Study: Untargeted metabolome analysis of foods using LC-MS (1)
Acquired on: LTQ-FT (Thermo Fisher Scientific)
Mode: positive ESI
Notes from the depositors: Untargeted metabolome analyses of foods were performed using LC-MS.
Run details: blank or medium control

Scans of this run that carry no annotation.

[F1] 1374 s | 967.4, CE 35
(275.5,82)
(887.3,100)
(958.1,89)

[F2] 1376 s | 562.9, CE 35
(441.3,38)
(480.2,100)

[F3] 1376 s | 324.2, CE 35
(213.3,6)
(240.5,4)
(268.2,24)
(269.2,100)

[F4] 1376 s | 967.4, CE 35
(700.9,100)
(902.4,22)
(904.5,57)

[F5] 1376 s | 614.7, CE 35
(557.9,89)
(573.2,100)

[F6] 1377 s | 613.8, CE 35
(372.3,100)
(575.3,100)

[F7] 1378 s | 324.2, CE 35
(213.1,4)
(268.1,40)
(269.3,100)
(288.8,2)

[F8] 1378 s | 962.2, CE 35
(802.2,100)

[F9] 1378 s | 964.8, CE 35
(760.5,29)
(830.0,100)

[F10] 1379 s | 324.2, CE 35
(152.9,4)
(213.1,6)
(218.9,8)
(268.3,11)
(269.3,100)

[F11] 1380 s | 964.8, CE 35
(698.7,12)
(942.3,100)

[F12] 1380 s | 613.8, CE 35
(455.4,66)
(585.5,100)

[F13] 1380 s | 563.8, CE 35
(249.3,13)
(285.9,33)
(312.9,28)
(441.2,100)
(490.9,20)
(519.3,63)
(527.8,10)
(561.5,15)

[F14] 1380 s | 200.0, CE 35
(77.4,3)
(83.9,5)
(145.9,2)
(159.0,100)
(171.3,6)
(176.5,2)

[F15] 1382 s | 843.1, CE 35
(780.6,58)
(787.7,100)
(824.9,35)

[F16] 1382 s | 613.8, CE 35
(568.2,15)
(584.4,13)
(595.7,100)
(597.8,45)

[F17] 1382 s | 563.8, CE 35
(489.5,95)
(502.0,100)

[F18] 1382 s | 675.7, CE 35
(323.0,100)

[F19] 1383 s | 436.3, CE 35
(279.1,3)
(391.1,100)

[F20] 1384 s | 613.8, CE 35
(595.1,100)

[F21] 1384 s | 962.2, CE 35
(557.3,100)

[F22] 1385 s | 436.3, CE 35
(261.9,9)
(352.0,19)
(391.2,100)
(405.1,25)

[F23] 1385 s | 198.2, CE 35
(66.9,32)
(70.0,37)
(81.0,51)
(83.0,44)
(94.9,72)
(96.9,100)
(107.1,33)
(110.8,36)
(125.1,39)
(180.0,93)

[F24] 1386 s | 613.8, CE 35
(603.3,100)

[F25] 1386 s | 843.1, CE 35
(520.2,96)
(576.7,100)

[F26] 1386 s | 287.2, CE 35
(171.4,27)
(186.8,54)
(197.4,19)
(199.1,14)
(205.3,25)
(222.9,38)
(269.2,100)
(270.0,75)

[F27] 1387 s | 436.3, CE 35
(260.3,3)
(279.1,2)
(390.5,4)
(391.1,100)
(417.8,3)

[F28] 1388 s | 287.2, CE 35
(174.8,27)
(192.1,44)
(199.2,40)
(222.9,34)
(224.9,80)
(229.1,20)
(241.3,61)
(264.0,33)
(265.1,34)
(269.0,100)

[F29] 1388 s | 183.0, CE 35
(138.8,2)
(141.9,100)

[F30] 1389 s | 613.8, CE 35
(570.9,100)
(572.4,34)
(594.9,34)

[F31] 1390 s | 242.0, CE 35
(201.0,100)
(210.1,22)

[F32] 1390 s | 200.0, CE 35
(51.2,5)
(79.9,3)
(97.0,5)
(140.8,5)
(154.7,8)
(158.8,100)
(171.9,12)

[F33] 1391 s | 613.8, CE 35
(455.2,19)
(613.8,100)

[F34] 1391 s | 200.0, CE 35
(79.0,2)
(83.9,2)
(97.0,3)
(100.0,2)
(111.0,4)
(112.1,2)
(121.9,4)
(158.9,100)
(164.2,2)

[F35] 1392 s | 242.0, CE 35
(179.8,44)
(201.0,100)

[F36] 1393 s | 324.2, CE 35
(212.2,2)
(268.2,100)

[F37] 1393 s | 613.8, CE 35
(478.9,100)

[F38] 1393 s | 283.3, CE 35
(95.0,3)
(132.9,5)
(157.2,6)
(165.1,4)
(176.9,8)
(194.9,4)
(229.3,4)
(241.1,6)
(247.4,23)
(265.4,100)

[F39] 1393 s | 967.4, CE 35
(634.8,100)

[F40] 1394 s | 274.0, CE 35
(113.2,59)
(182.0,72)
(246.9,37)
(256.0,100)

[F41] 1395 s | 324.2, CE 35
(268.2,100)

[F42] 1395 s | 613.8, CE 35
(235.9,100)
(383.5,21)
(384.4,72)
(525.7,40)
(565.8,34)

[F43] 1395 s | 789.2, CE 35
(746.0,54)
(762.1,100)

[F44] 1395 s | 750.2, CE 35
(607.6,100)

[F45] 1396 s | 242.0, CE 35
(201.0,100)
(202.0,25)
(224.2,66)

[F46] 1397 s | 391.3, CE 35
(147.5,85)
(149.0,100)
(149.8,50)
(260.7,46)
(279.3,35)
(346.2,25)
(375.1,16)

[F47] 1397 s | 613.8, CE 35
(402.0,100)

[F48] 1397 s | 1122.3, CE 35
(310.2,11)
(778.2,20)
(878.2,65)
(879.3,19)
(890.2,67)
(891.1,42)
(990.1,100)

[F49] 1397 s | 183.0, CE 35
(141.9,100)
(165.0,2)

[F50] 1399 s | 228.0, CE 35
(93.2,2)
(108.9,7)
(150.8,3)
(179.1,3)
(186.9,100)
(193.1,10)
(211.1,4)
(218.8,3)

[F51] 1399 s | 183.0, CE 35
(104.9,3)
(141.9,100)
(159.9,4)

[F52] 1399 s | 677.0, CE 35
(608.1,46)
(659.8,100)
(668.8,95)

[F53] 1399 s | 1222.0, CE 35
(443.1,29)
(943.4,23)
(990.3,100)
(1070.2,33)
(1089.7,13)
(1210.4,32)
(1222.1,96)

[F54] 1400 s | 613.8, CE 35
(455.3,66)
(595.4,100)

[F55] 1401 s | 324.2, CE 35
(213.4,4)
(268.1,15)
(269.3,100)

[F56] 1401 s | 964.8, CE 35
(583.6,100)
(921.5,73)

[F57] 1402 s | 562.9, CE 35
(281.2,26)
(440.0,100)
(543.3,29)

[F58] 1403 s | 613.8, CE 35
(311.3,27)
(397.4,43)
(576.9,42)
(595.0,58)
(604.3,100)

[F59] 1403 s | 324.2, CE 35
(212.7,2)
(268.4,30)
(269.2,100)

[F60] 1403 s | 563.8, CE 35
(533.9,65)
(545.8,100)

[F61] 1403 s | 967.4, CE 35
(681.9,100)

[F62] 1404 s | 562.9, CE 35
(375.3,20)
(410.0,47)
(517.4,31)
(562.6,100)

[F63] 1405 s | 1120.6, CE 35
(298.0,100)
(641.7,37)

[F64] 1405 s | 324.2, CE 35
(255.3,5)
(268.1,32)
(269.2,100)
(288.9,2)

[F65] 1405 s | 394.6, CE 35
(199.0,84)
(208.1,67)
(327.2,34)
(331.2,32)
(335.5,48)
(353.2,100)
(354.1,51)
(370.8,36)
(376.3,60)
(377.4,30)

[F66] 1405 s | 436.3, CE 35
(391.5,17)
(392.2,100)
(396.1,16)
(412.0,4)
(419.2,12)
(426.7,13)

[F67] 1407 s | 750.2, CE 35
(473.5,100)
(524.7,34)
(556.2,18)
(647.8,30)
(731.6,16)

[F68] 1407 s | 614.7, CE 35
(597.2,100)

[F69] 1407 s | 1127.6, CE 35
(418.1,100)
(427.8,100)

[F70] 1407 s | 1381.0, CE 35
(526.3,100)

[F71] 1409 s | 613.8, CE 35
(271.3,39)
(294.3,94)
(401.2,38)
(567.7,20)
(596.0,100)

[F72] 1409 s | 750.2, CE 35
(750.6,100)

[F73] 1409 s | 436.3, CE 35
(148.9,20)
(251.8,15)
(271.9,8)
(319.5,12)
(378.0,13)
(392.1,100)
(392.9,10)
(395.8,9)
(400.8,23)
(417.5,59)

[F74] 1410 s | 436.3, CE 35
(260.8,4)
(391.0,100)

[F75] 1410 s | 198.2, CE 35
(68.8,48)
(81.0,80)
(83.0,54)
(94.9,52)
(97.0,100)
(111.0,83)
(128.1,81)
(139.0,71)
(156.1,46)
(156.9,51)

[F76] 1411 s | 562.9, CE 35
(517.8,100)
(530.2,60)

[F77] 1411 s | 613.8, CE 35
(569.5,100)

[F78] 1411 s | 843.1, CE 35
(320.9,100)
(502.3,43)

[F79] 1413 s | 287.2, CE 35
(172.1,27)
(199.2,19)
(223.2,16)
(225.3,35)
(229.3,16)
(231.0,11)
(241.2,20)
(245.0,21)
(269.2,100)
(270.4,14)

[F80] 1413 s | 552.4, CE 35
(223.7,47)
(426.8,100)
(441.3,44)
(505.6,76)
(529.0,37)

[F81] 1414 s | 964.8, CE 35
(615.7,92)
(685.5,100)

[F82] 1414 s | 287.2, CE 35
(87.9,15)
(186.9,90)
(231.2,19)
(246.2,26)
(265.9,20)
(269.0,100)
(270.9,97)

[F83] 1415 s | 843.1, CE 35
(788.6,100)
(820.1,12)

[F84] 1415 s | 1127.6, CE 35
(422.0,100)
(916.1,19)

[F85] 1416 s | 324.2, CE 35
(212.2,3)
(268.2,100)

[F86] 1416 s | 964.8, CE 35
(270.7,53)
(584.6,20)
(895.6,74)
(918.2,100)
(918.9,72)

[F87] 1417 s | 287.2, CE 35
(80.8,71)
(190.3,71)
(198.7,100)

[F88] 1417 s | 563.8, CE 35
(254.9,60)
(312.8,65)
(455.8,36)
(457.0,43)
(510.0,66)
(517.5,49)
(518.6,100)
(522.1,42)
(522.8,52)
(554.8,61)

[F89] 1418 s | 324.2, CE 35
(268.2,100)

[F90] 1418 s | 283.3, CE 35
(133.0,6)
(135.1,15)
(166.8,6)
(177.4,7)
(195.0,12)
(207.1,7)
(239.0,5)
(242.1,17)
(247.1,55)
(265.3,100)

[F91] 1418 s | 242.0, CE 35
(129.2,3)
(153.1,2)
(178.5,3)
(200.9,100)
(204.9,4)
(210.0,5)
(224.0,2)

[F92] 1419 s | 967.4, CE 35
(504.6,43)
(593.7,37)
(906.3,100)
(926.1,62)

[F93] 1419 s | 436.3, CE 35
(339.3,23)
(392.0,100)
(393.6,10)
(419.0,10)
(426.1,21)

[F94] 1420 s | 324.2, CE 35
(212.0,3)
(268.2,100)

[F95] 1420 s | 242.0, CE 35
(108.9,17)
(177.9,11)
(200.8,100)
(224.1,16)

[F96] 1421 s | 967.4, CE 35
(848.7,5)
(857.0,16)
(965.4,100)

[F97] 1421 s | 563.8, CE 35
(340.0,100)
(370.4,78)
(522.9,63)
(546.0,57)

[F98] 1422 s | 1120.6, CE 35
(304.9,37)
(778.2,100)
(909.6,33)
(973.8,45)

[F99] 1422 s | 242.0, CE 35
(201.1,100)

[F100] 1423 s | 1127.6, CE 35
(858.0,100)
(1109.3,47)

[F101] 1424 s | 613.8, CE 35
(185.1,34)
(415.4,21)
(455.3,20)
(571.9,39)
(591.1,100)
(593.1,35)

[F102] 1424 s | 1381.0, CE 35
(428.2,86)
(1027.4,100)
(1103.7,30)
(1370.5,40)

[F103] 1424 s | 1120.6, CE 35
(378.3,18)
(778.1,100)

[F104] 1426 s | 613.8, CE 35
(540.6,29)
(573.7,14)
(578.0,100)
(595.7,59)

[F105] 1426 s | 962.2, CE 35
(460.7,100)

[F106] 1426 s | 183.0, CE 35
(141.9,100)
(162.6,3)

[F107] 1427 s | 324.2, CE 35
(212.3,3)
(213.0,2)
(240.3,3)
(258.2,2)
(268.2,29)
(269.2,100)

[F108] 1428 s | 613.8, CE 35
(455.2,100)
(552.9,72)
(586.6,84)
(613.5,45)

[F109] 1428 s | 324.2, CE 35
(183.9,5)
(268.2,33)
(269.2,100)
(273.9,2)
(278.8,4)
(279.9,4)
(283.0,3)
(294.5,3)
(307.4,7)
(313.0,7)

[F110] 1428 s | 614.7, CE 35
(595.9,100)

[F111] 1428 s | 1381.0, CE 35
(545.3,69)
(652.5,100)

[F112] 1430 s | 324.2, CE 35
(99.1,2)
(212.1,4)
(268.3,27)
(269.3,100)
(289.4,5)
(297.1,3)

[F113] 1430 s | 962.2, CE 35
(933.8,100)

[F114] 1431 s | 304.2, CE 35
(141.0,14)
(170.3,25)
(187.0,14)
(258.8,50)
(263.0,13)
(286.9,100)

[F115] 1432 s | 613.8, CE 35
(267.1,100)
(397.3,76)

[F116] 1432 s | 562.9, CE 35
(255.1,65)
(522.7,100)
(538.9,50)
(544.7,98)

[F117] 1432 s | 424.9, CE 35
(287.2,31)
(324.1,40)
(379.1,44)
(389.5,100)
(407.1,60)

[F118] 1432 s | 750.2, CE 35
(497.5,40)
(577.0,100)
